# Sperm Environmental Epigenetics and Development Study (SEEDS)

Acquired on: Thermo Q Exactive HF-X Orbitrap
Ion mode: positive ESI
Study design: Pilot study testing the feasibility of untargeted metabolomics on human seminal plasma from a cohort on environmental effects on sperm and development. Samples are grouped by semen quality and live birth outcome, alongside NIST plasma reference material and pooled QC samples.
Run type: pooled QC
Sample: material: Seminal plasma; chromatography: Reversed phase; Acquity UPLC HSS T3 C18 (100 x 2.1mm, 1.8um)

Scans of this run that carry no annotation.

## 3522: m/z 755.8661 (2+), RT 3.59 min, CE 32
Major (> 30 %)	755.870
Moderate (5–30 %)	110.072	129.102	746.866	747.352
Minor (≤ 5 %)	147.113	157.097	216.098	261.156	295.141	332.195	682.813	691.816	812.434

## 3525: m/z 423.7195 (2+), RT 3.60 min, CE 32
Major (> 30 %)	110.072	414.714	423.720
Moderate (5–30 %)	72.081	84.045	84.081	88.040	129.103	156.077	159.077	209.142	334.152	352.157	367.178

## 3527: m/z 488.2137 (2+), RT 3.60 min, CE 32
Major (> 30 %)	110.071
Moderate (5–30 %)	72.081	84.044	84.081	111.075	136.076	137.078	164.118	182.082	209.140	210.143	237.134	483.223	589.283

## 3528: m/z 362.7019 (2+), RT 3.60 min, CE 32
Major (> 30 %)	187.144	215.140
Moderate (5–30 %)	70.065	84.045	84.081	86.097	101.070	106.050	110.072	112.086	136.077	148.060	188.148	306.150

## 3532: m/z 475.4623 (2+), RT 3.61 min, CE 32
Major (> 30 %)	84.044	110.071	465.739
Moderate (5–30 %)	70.065	72.081	74.060	84.081	102.055	129.104	136.076	209.140	418.206	466.244	470.964

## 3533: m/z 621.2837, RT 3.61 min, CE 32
Major (> 30 %)	70.066	84.043	84.081	110.072	120.039	180.120	187.147	216.902

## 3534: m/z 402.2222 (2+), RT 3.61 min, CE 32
Major (> 30 %)	345.680	402.222
Moderate (5–30 %)	70.065	74.060	84.045	203.103	222.657	230.635	287.178	346.180
Minor (≤ 5 %)	166.114	175.119	323.665	380.210

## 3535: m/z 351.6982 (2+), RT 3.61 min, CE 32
Major (> 30 %)	295.156	351.698
Moderate (5–30 %)	70.065	84.044	86.097	102.055	222.656	286.151	286.646	287.181	295.657	313.169	342.693	343.188

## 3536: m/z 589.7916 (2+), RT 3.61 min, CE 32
Major (> 30 %)	589.792
Moderate (5–30 %)	102.055	147.077	187.144	532.771	581.279	581.780	775.846	777.848
Minor (≤ 5 %)	84.081	86.097	110.071	129.066	175.072

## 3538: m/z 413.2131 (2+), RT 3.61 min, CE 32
Major (> 30 %)	413.212
Moderate (5–30 %)	347.666	348.166	356.672	404.211
Minor (≤ 5 %)	70.065	110.071	112.088	115.087	175.119	326.655	391.200	404.703	630.326

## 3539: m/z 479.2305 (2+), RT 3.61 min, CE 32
Major (> 30 %)	110.071	253.093	479.231
Moderate (5–30 %)	84.081	225.098	236.066	415.183	421.718	462.242	470.226	470.726	577.273	590.343	705.368

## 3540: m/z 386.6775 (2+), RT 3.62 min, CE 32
Major (> 30 %)	84.081	87.055	88.039	110.071	129.102	130.065	209.056	352.161	375.497	381.174
Moderate (5–30 %)	60.045	72.081	159.092	253.093

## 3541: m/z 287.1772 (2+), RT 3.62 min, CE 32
Major (> 30 %)	230.635	287.177
Moderate (5–30 %)	70.065	84.045	86.096	102.055	112.087	175.119	221.630	222.124	222.658	231.136	248.647	278.172

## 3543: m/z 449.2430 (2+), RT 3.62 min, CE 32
Major (> 30 %)	110.072	129.102	166.062	216.135	220.108	237.134	399.709	449.245
Moderate (5–30 %)	84.045	84.081	130.050	147.076	431.727	661.351

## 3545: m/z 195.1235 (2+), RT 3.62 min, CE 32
Major (> 30 %)	105.935	149.961
Moderate (5–30 %)	69.070	84.045	84.081	84.960	117.935	123.946	125.071	140.605	163.608	167.972	212.140	238.154

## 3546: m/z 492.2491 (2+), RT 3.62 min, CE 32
Major (> 30 %)	110.071	492.246
Moderate (5–30 %)	70.065	84.045	84.081	86.097	101.071	129.102	136.077	182.081	209.139	302.812	469.700	488.201

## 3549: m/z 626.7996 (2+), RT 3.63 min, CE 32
Major (> 30 %)	110.072	129.102	626.806
Moderate (5–30 %)	101.071	136.076	187.145	226.120	347.233	378.142	518.249	562.772	565.788	574.785	618.302

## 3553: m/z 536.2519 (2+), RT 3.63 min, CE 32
Major (> 30 %)	110.071	129.101	421.715	527.256
Moderate (5–30 %)	84.045	84.081	156.077	195.066	254.137	526.767	527.751	577.273	590.340	705.358

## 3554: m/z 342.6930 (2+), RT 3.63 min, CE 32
Major (> 30 %)	286.151	342.693
Moderate (5–30 %)	70.065	84.044	86.097	112.087	222.656	286.646	313.169
Minor (≤ 5 %)	115.087	166.114	175.119	288.201	313.666

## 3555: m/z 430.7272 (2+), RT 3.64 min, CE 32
Major (> 30 %)	129.102	130.050	147.077
Moderate (5–30 %)	60.045	70.065	72.081	84.044	84.081	101.071	152.057	157.097	234.109	240.134	704.358

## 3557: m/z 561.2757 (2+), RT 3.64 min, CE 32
Major (> 30 %)	130.050	147.077
Moderate (5–30 %)	84.045	84.081	101.071	129.067	129.102	201.087	216.135	218.113	362.165	561.271	760.392	975.482

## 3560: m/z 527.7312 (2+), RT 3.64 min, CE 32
Major (> 30 %)	86.096	110.072	200.139	213.099	827.329
Moderate (5–30 %)	88.039	129.102	155.118	183.113	228.134	244.091	527.738	584.245	828.317

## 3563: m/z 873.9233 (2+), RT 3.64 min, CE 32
Major (> 30 %)	873.913
Moderate (5–30 %)	129.102	187.144	766.855	767.344
Minor (≤ 5 %)	601.253	694.288	702.804	757.841	758.345	809.873	864.901	865.398	1532.667

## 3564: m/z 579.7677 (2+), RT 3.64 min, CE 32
Major (> 30 %)	110.072	579.768
Moderate (5–30 %)	84.044	84.081	86.097	129.102	187.145	253.095	465.238	508.914	571.263	571.737	677.362	762.860

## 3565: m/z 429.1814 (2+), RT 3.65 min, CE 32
Major (> 30 %)	110.071	407.168
Moderate (5–30 %)	84.044	87.056	88.040	112.088	253.096	320.612	363.143	394.850	406.666	407.669	423.857	529.261

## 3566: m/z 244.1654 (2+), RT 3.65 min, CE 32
Major (> 30 %)	84.044	86.096	87.100	132.102	133.106	198.131
Moderate (5–30 %)	85.048	102.037	129.103	185.166	204.136	229.933	230.000	275.174

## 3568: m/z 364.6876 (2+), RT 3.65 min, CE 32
Major (> 30 %)	255.043	308.145	347.035	364.689
Moderate (5–30 %)	70.065	216.990	234.984	237.031	243.040	273.055	290.054	316.017	317.026	334.029

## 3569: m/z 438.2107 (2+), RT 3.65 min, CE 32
Major (> 30 %)	70.065	84.044	84.081	86.097	101.071	110.072	129.103	187.144
Moderate (5–30 %)	102.055	143.119	426.950	427.202	511.902	512.238

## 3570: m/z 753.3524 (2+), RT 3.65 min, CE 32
Major (> 30 %)	187.145	646.286	646.789	753.355
Moderate (5–30 %)	110.071	129.103	195.089	215.141	276.159	428.176	572.765	607.298	1291.591
Minor (≤ 5 %)	157.099

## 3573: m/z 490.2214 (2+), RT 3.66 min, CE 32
Major (> 30 %)	110.071	490.216
Moderate (5–30 %)	84.044	84.081	86.097	88.040	129.102	133.062	178.135	215.530	223.155	251.150	615.279	730.310

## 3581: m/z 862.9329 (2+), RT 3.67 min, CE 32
Major (> 30 %)	755.871	862.926
Moderate (5–30 %)	129.102	187.144	261.155	332.193	756.361	756.852	854.415
Minor (≤ 5 %)	216.098	295.141	746.879	747.357	812.443

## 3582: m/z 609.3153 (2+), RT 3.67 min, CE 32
Major (> 30 %)	609.316
Moderate (5–30 %)	84.081	101.071	129.103	144.077	172.072	271.141	477.239	576.305	600.805	601.294	691.338	819.443	947.499

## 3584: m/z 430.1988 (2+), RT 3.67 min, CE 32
Major (> 30 %)	84.044	101.070	110.071	129.102	130.050	147.077	156.077
Moderate (5–30 %)	70.065	72.081	84.081	88.039	157.097	200.139	228.133

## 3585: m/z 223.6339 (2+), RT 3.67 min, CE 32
Major (> 30 %)	110.072	156.077	207.033	209.012	226.044	227.022
Moderate (5–30 %)	56.050	58.065	84.045	84.081	129.102	208.034	301.132	319.141

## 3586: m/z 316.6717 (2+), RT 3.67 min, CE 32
Major (> 30 %)	70.065	74.060	84.044	100.022	187.108	199.091	203.049	416.260
Moderate (5–30 %)	102.038	213.071	227.084	359.199	414.713	423.719

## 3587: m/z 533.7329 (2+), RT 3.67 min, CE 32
Major (> 30 %)	110.071	484.743	533.737
Moderate (5–30 %)	84.044	84.081	129.102	136.075	195.085	284.103	301.128	479.231	485.245	649.804	650.311

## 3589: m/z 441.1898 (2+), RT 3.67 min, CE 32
Major (> 30 %)	70.065	84.081	86.097	110.071	129.102	187.144	516.896
Moderate (5–30 %)	84.044	88.040	101.071	136.077	143.118	437.199	517.226

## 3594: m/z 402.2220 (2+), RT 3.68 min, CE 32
Major (> 30 %)	402.223
Moderate (5–30 %)	74.060	84.045	110.072	156.077	203.103	222.656	230.636	287.178	323.670	345.679	346.181
Minor (≤ 5 %)	102.055	166.114

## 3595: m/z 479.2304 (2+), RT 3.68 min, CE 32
Major (> 30 %)	84.045	110.071	136.075
Moderate (5–30 %)	72.081	84.081	101.071	130.050	164.119	182.081	209.140	237.134	372.657	474.210	474.456

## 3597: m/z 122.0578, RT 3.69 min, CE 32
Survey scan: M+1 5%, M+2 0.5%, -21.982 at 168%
Major (> 30 %)	95.049	122.059
Moderate (5–30 %)	81.070	90.903	105.070

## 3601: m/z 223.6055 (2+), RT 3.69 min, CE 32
Major (> 30 %)	207.032	226.044	227.022
Moderate (5–30 %)	56.050	84.044	110.072	156.078	208.032	209.012	210.013	228.024
Minor (≤ 5 %)	129.102	191.003	319.139

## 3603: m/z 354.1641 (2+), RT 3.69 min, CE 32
Major (> 30 %)	60.045	72.081	129.066	163.071	240.098
Moderate (5–30 %)	76.039	84.044	102.056	145.061	212.102	258.107	341.147	392.158	410.166

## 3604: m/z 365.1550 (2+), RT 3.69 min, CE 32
Major (> 30 %)	60.045	72.081	84.044	102.055	129.066	163.072	185.054	212.102	240.098	341.146	371.154	472.202	521.232
Moderate (5–30 %)	76.039

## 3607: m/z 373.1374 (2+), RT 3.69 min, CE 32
Major (> 30 %)	364.132	364.630	373.135
Moderate (5–30 %)	72.081	84.045	304.606	313.607	327.109	335.621	336.117	342.119	342.617	355.129	355.621

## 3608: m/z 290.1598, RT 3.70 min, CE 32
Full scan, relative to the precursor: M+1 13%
Major (> 30 %)	85.028	107.050	136.076	165.054	182.082	202.108	290.163
Moderate (5–30 %)	84.044	86.097	123.044	129.055	156.102	162.025	231.086

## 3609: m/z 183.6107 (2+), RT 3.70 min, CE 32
Major (> 30 %)	84.960	86.097	110.072	116.071	137.072	150.966	166.054	235.120
Moderate (5–30 %)	70.065	104.964	105.936	132.958	165.067	253.129

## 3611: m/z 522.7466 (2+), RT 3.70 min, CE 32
Major (> 30 %)	84.081	110.072	129.102	253.092	522.745
Moderate (5–30 %)	84.045	86.097	225.099	236.065	465.232	470.222	513.746	516.890	792.397

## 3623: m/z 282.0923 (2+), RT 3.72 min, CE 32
Major (> 30 %)	84.044	300.062
Moderate (5–30 %)	70.065	86.096	120.081	136.076	233.114	253.881	267.085	270.807	284.030	285.011	349.167	350.190

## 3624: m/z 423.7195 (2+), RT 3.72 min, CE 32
Major (> 30 %)	110.071	414.716	423.720
Moderate (5–30 %)	70.065	72.081	74.061	84.044	84.081	111.074	129.102	136.076	358.173	367.175	415.210

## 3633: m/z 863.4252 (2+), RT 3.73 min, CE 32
Major (> 30 %)	756.363	863.416
Moderate (5–30 %)	129.102	187.144	756.852	757.351
Minor (≤ 5 %)	147.113	262.139	295.141	333.178	747.359	747.840	854.410	1511.679

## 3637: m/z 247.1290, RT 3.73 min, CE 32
Major (> 30 %)	65.028	84.044	99.044	100.047	118.086	133.017	184.914

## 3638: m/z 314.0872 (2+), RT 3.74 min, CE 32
Major (> 30 %)	114.067	257.639	300.062	305.176
Moderate (5–30 %)	70.065	84.044	86.096	91.054	143.152	248.636	249.138	258.142	275.656	282.051

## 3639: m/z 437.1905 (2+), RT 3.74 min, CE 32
Major (> 30 %)	84.044	110.071	136.076	437.191
Moderate (5–30 %)	84.081	102.055	129.102	167.092	195.085	241.082	276.155	317.151	428.188	470.238

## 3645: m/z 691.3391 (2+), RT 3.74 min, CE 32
Major (> 30 %)	691.341
Moderate (5–30 %)	110.071	129.103	216.098	218.150	634.797	635.297	646.814	682.332	682.829
Minor (≤ 5 %)	101.072	157.097	647.318	1171.547

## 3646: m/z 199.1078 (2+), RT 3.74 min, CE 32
Major (> 30 %)	121.076	163.087	181.097	184.969	199.108
Moderate (5–30 %)	74.096	84.044	86.097	100.075	135.092	144.998	168.547	168.973	247.122

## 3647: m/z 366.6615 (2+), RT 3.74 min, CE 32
Major (> 30 %)	84.044	88.039	130.050	147.076	200.140
Moderate (5–30 %)	86.096	102.055	110.072	133.061	183.113	228.135	244.093	251.131	262.105

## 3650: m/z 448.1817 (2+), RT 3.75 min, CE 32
Major (> 30 %)	72.081
Moderate (5–30 %)	84.044	88.039	110.071	136.076	159.076	165.054	182.082	187.071	526.240	558.912	559.235	564.587	564.913

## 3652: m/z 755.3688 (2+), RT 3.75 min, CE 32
Major (> 30 %)	755.371
Moderate (5–30 %)	110.071	129.103	302.798	746.849
Minor (≤ 5 %)	287.059	498.251

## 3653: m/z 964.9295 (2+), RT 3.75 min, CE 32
Major (> 30 %)	964.916
Moderate (5–30 %)	164.118	209.140	237.134	955.907	956.356	1276.571
Minor (≤ 5 %)	253.091	334.149	352.163	538.226	653.264	1024.493	1391.593

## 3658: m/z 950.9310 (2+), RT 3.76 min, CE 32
Major (> 30 %)	950.918
Moderate (5–30 %)	237.130	402.182	985.484
Minor (≤ 5 %)	164.118	209.139	733.384	818.871	916.380	942.411	942.883	986.474	1285.577	1400.566
